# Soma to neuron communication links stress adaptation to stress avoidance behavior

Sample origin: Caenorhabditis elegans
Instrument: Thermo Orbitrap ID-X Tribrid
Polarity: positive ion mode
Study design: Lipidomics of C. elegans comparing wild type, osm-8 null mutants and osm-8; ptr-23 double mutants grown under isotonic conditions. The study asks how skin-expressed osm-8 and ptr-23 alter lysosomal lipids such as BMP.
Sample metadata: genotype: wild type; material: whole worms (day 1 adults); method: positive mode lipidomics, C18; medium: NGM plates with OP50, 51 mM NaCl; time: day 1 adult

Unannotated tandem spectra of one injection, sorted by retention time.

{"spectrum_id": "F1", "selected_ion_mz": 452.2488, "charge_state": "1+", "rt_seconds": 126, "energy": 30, "peak_mz": [86.0580, 88.1118, 101.0138, 182.7996, 310.1801, 311.2575], "I": [16, 20, 19, 18, 18, 100]}

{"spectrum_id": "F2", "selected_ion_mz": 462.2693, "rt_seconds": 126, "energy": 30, "peak_mz": [88.1115, 101.0609, 141.0897, 198.8537, 203.9965, 323.6920, 359.0280], "I": [100, 61, 56, 58, 56, 58, 69]}

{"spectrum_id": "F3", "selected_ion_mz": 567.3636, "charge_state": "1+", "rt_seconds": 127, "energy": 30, "peak_mz": [84.0805, 184.0727, 508.2523, 567.3622], "I": [40, 83, 100, 93]}

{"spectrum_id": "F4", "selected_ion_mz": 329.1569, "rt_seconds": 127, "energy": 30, "peak_mz": [91.4393, 108.7964], "I": [93, 100]}

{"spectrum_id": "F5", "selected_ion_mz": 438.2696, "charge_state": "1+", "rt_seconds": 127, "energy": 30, "peak_mz": [89.0594, 126.8419, 133.0858, 347.9600, 356.6674], "I": [100, 70, 87, 65, 71]}

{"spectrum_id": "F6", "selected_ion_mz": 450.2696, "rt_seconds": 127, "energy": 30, "peak_mz": [55.9603, 70.0371, 88.1120, 89.9813, 97.0642, 214.2640, 216.9691, 284.2525, 414.2025], "I": [31, 35, 100, 28, 47, 33, 33, 34, 30]}

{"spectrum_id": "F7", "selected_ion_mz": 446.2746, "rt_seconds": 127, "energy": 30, "peak_mz": [88.1118, 124.0363, 243.2016, 346.2748], "I": [100, 43, 47, 51]}

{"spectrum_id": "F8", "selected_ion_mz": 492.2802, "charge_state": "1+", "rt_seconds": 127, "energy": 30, "peak_mz": [61.9229, 88.1119, 97.0647, 123.0799, 363.1719], "I": [38, 47, 100, 42, 75]}

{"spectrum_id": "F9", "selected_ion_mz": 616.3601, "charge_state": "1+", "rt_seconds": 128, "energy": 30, "peak_mz": [184.0731], "I": [100]}

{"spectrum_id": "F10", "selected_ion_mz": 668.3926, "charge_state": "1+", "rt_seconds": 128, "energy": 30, "peak_mz": [184.0732], "I": [100]}

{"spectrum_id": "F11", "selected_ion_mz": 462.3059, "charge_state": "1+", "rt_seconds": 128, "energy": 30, "peak_mz": [88.1116, 97.0644, 115.0748, 209.1850, 256.1964], "I": [100, 60, 70, 57, 56]}

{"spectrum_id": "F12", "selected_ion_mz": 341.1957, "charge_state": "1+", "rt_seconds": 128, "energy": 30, "peak_mz": [62.0014, 123.1174, 195.2472, 209.0792, 244.2782, 335.7105], "I": [95, 93, 82, 100, 90, 98]}

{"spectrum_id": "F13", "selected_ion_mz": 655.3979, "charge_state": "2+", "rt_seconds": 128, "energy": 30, "peak_mz": [167.4155, 184.0734, 185.0762, 216.1238, 294.5692, 309.2381, 334.7304, 346.1508, 532.3010, 548.3416, 577.8168, 655.3970], "I": [10, 100, 13, 42, 11, 9, 12, 13, 10, 19, 11, 93]}

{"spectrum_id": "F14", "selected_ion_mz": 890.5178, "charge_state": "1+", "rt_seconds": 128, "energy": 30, "peak_mz": [184.0731, 185.0766], "I": [100, 5]}

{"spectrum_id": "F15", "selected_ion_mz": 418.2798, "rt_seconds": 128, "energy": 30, "peak_mz": [65.5513, 71.6806, 88.1118, 97.0649, 141.1963], "I": [46, 44, 100, 54, 43]}

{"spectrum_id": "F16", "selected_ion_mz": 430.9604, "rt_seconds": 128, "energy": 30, "peak_mz": [59.0603, 88.1118, 98.9906, 123.0798, 123.1163, 152.9972, 202.1074, 430.9601], "I": [100, 80, 44, 43, 95, 43, 87, 85]}

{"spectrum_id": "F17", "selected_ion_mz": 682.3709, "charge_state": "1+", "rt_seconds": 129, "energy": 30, "peak_mz": [184.0731], "I": [100]}

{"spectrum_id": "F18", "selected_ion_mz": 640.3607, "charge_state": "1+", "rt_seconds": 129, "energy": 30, "peak_mz": [86.0965, 184.0731], "I": [4, 100]}

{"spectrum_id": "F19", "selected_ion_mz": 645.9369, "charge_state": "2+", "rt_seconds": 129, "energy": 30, "peak_mz": [140.1432, 166.1591, 184.0736, 184.1697, 185.0751, 192.3670, 269.0415, 334.7300, 341.2424, 375.7673, 423.3217, 476.3168, 495.3412, 595.8954, 645.9370, 1107.7476], "I": [13, 11, 58, 10, 7, 8, 8, 10, 12, 14, 10, 23, 10, 10, 100, 8]}

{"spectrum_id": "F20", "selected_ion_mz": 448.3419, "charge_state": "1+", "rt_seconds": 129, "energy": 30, "peak_mz": [85.0284, 88.1120, 95.0854, 97.0649, 99.0435, 99.9839, 115.0755, 164.1063, 184.0732, 225.8001, 318.1631, 405.2023, 448.3390], "I": [41, 56, 18, 21, 25, 17, 19, 17, 20, 17, 16, 35, 100]}

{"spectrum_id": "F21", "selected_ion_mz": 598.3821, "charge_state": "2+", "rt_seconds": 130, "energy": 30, "peak_mz": [133.2523, 184.1703, 193.0065, 246.1334, 284.6852, 334.7298, 376.2720, 392.2462, 448.2920, 476.3182, 476.8188, 513.9597, 548.3414, 567.3774, 598.3854, 868.5609], "I": [10, 15, 11, 39, 16, 23, 19, 11, 11, 13, 18, 11, 22, 16, 100, 16]}

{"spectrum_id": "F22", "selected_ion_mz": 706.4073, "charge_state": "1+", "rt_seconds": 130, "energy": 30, "peak_mz": [184.0731], "I": [100]}

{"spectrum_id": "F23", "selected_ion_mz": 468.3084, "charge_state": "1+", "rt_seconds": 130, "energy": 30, "peak_mz": [66.9001, 89.0592, 104.1075, 133.0853, 184.0739, 343.1709], "I": [47, 66, 47, 60, 100, 52]}

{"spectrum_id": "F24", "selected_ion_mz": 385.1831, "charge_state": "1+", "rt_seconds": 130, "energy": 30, "peak_mz": [88.1122, 94.0611, 97.0649, 109.0648, 137.1335, 162.9468], "I": [73, 60, 100, 63, 52, 51]}

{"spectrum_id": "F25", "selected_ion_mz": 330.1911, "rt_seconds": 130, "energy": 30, "peak_mz": [126.7457, 169.0867], "I": [99, 100]}

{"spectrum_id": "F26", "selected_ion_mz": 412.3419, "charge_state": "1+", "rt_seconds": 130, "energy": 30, "peak_mz": [88.1122, 90.2107, 104.2064, 137.7797, 355.6852], "I": [100, 90, 74, 71, 80]}

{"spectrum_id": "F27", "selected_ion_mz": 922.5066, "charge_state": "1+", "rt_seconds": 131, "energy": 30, "peak_mz": [184.0731], "I": [100]}

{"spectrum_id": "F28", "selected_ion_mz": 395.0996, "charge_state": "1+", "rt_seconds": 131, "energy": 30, "peak_mz": [105.0334, 149.0241, 206.9876, 238.9848, 244.9407, 256.9945, 282.9748], "I": [77, 25, 26, 33, 25, 62, 100]}

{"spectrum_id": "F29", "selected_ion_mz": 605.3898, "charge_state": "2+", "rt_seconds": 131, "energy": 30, "peak_mz": [184.0728, 184.1697, 201.3129, 202.1056, 216.1232, 413.7553, 469.4154, 498.3313, 498.8343, 577.0474, 605.3925, 1056.4799], "I": [32, 9, 7, 9, 24, 8, 8, 15, 16, 7, 100, 8]}

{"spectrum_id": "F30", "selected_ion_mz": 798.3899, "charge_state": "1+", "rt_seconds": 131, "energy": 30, "peak_mz": [91.2412, 165.3167, 184.0731, 225.1111, 348.4904, 467.2340], "I": [13, 15, 100, 76, 15, 21]}

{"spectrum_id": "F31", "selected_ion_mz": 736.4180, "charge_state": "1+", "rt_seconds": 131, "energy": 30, "peak_mz": [86.0967, 97.0644, 184.0730], "I": [4, 4, 100]}

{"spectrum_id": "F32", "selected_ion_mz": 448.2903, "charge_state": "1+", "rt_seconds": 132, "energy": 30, "peak_mz": [85.0281, 88.1119, 105.5360], "I": [87, 100, 33]}

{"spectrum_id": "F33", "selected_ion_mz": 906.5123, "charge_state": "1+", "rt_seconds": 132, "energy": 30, "peak_mz": [184.0731], "I": [100]}

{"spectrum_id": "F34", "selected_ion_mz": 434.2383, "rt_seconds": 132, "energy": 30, "peak_mz": [88.1117, 101.0595, 114.8670, 351.8834], "I": [95, 100, 76, 92]}

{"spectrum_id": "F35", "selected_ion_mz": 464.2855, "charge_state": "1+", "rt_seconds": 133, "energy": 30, "peak_mz": [88.3803, 100.1602, 117.8137, 184.0740], "I": [73, 65, 87, 100]}

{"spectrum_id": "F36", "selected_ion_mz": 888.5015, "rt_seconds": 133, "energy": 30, "peak_mz": [184.0522, 184.0731], "I": [5, 100]}

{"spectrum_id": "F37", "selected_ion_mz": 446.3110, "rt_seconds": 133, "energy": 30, "peak_mz": [81.4245, 85.0060, 88.1120, 89.7579, 112.5313, 136.7838, 443.7546], "I": [62, 52, 100, 61, 61, 56, 56]}

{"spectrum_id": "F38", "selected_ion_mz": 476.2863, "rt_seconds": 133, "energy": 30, "peak_mz": [59.0605, 108.9511, 168.1475, 314.1327, 335.2594], "I": [100, 73, 99, 77, 96]}

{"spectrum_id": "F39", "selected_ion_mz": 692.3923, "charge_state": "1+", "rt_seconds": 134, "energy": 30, "peak_mz": [184.0732], "I": [100]}

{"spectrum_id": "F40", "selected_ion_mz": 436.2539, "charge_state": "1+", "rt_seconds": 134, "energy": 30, "peak_mz": [51.0652, 65.9640, 99.0441, 123.0798, 339.8335, 360.7998], "I": [78, 72, 100, 79, 81, 92]}

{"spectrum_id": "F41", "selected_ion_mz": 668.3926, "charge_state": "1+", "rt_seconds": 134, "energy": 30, "peak_mz": [102.0912, 184.0730], "I": [5, 100]}

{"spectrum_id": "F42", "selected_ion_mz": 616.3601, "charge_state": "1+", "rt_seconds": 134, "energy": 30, "peak_mz": [78.0357, 184.0731, 616.3693], "I": [4, 100, 4]}

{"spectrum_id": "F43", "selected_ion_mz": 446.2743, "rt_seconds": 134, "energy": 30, "peak_mz": [53.3406, 69.0488, 81.3220, 88.1122, 90.7799, 226.9532], "I": [30, 34, 30, 100, 32, 29]}

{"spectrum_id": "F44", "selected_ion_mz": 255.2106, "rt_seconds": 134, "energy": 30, "peak_mz": [95.0852, 109.1007, 111.0441, 123.0807, 139.1113, 159.1170, 237.1834, 255.2103], "I": [57, 59, 100, 43, 36, 55, 42, 87]}

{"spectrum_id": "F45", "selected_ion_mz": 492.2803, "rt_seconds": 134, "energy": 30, "peak_mz": [88.1119, 97.0650, 124.9615, 363.1727], "I": [42, 37, 28, 100]}

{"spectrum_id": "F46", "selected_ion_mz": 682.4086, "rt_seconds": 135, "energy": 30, "peak_mz": [184.0730], "I": [100]}

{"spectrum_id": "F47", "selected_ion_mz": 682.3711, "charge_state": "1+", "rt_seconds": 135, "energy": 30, "peak_mz": [184.0731], "I": [100]}

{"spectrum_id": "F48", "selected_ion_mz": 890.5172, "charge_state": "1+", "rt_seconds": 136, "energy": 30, "peak_mz": [184.0731, 185.0770], "I": [100, 4]}

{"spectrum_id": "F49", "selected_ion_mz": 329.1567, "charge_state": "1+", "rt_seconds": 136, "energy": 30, "peak_mz": [74.1321, 169.7227, 203.6854, 255.1210, 329.1558], "I": [86, 67, 75, 82, 100]}

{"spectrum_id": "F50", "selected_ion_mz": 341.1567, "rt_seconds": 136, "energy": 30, "peak_mz": [97.0648, 137.0949, 202.7955, 320.7200, 341.1535], "I": [75, 67, 62, 67, 100]}

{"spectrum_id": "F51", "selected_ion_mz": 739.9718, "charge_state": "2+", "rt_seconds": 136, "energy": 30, "peak_mz": [157.1859, 166.1592, 184.0732, 184.1691, 202.1080, 589.3778, 739.9679, 865.7709, 1012.5846, 1295.7750], "I": [7, 9, 80, 14, 9, 13, 100, 8, 15, 17]}

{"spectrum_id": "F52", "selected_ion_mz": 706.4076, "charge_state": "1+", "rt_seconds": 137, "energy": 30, "peak_mz": [184.0732], "I": [100]}

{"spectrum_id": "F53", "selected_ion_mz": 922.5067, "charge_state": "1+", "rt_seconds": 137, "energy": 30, "peak_mz": [184.0730], "I": [100]}

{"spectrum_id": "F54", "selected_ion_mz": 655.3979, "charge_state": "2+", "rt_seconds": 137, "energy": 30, "peak_mz": [166.1591, 184.0728, 202.1080, 216.1233, 298.2002, 328.1422, 357.6360, 360.1637, 385.2710, 406.7436, 467.3517, 476.3192, 504.8048, 548.3392, 548.8432, 553.8054, 629.3221, 655.4026, 912.4984, 1012.5973, 1126.6316, 1127.6276], "I": [11, 57, 15, 51, 12, 7, 8, 12, 8, 8, 9, 13, 14, 18, 9, 7, 10, 100, 12, 10, 29, 16]}

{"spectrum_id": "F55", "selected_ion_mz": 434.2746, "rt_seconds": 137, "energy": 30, "peak_mz": [81.0698, 88.1120, 97.0648, 99.0439, 109.0645, 119.0824, 193.8782, 349.1689], "I": [57, 100, 86, 84, 66, 57, 63, 67]}

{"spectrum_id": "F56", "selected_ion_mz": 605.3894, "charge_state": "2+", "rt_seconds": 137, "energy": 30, "peak_mz": [184.0723, 184.1692, 216.1232, 220.9469, 260.1478, 306.6940, 356.7434, 397.7775, 413.7553, 454.7964, 498.3315, 498.8340, 555.3461, 605.3906], "I": [44, 11, 29, 9, 16, 13, 19, 11, 11, 11, 15, 10, 11, 100]}

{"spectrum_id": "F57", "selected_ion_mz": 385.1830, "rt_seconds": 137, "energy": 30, "peak_mz": [88.1118, 109.0651, 123.0802, 238.0072, 306.2642], "I": [100, 96, 71, 63, 72]}

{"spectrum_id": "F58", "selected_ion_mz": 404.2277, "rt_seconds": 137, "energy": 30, "peak_mz": [88.0153, 88.1123, 97.0653, 99.0440, 101.0596, 123.0798, 172.7937, 304.8353], "I": [40, 100, 51, 52, 43, 57, 46, 40]}

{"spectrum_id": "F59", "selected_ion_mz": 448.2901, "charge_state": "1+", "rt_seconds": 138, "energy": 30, "peak_mz": [53.4830, 54.4252, 55.4672, 56.5725, 63.1928, 85.0283, 88.1117, 138.2814, 164.3670], "I": [18, 26, 18, 20, 20, 35, 100, 22, 22]}

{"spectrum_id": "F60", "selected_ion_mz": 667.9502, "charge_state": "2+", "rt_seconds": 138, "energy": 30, "peak_mz": [166.1592, 184.0730, 184.1707, 202.1078, 284.1870, 375.7669, 385.2688, 467.3460, 476.3229, 485.2904, 517.3560, 517.8611, 567.3593, 667.9499, 868.5521, 869.5544, 1151.7273, 1152.7218], "I": [4, 100, 5, 8, 7, 7, 11, 4, 4, 7, 11, 6, 5, 96, 8, 5, 29, 15]}

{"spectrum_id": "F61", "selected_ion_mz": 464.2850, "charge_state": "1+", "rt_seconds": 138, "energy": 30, "peak_mz": [74.0295, 94.0860, 99.0438, 205.9313], "I": [79, 86, 82, 100]}

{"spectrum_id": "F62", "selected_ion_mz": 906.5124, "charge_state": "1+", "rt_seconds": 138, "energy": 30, "peak_mz": [184.0731], "I": [100]}

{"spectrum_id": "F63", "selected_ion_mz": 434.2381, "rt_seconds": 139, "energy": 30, "peak_mz": [59.0602, 88.1119, 123.0806, 125.0598, 176.1001, 246.3071], "I": [64, 100, 50, 50, 41, 45]}
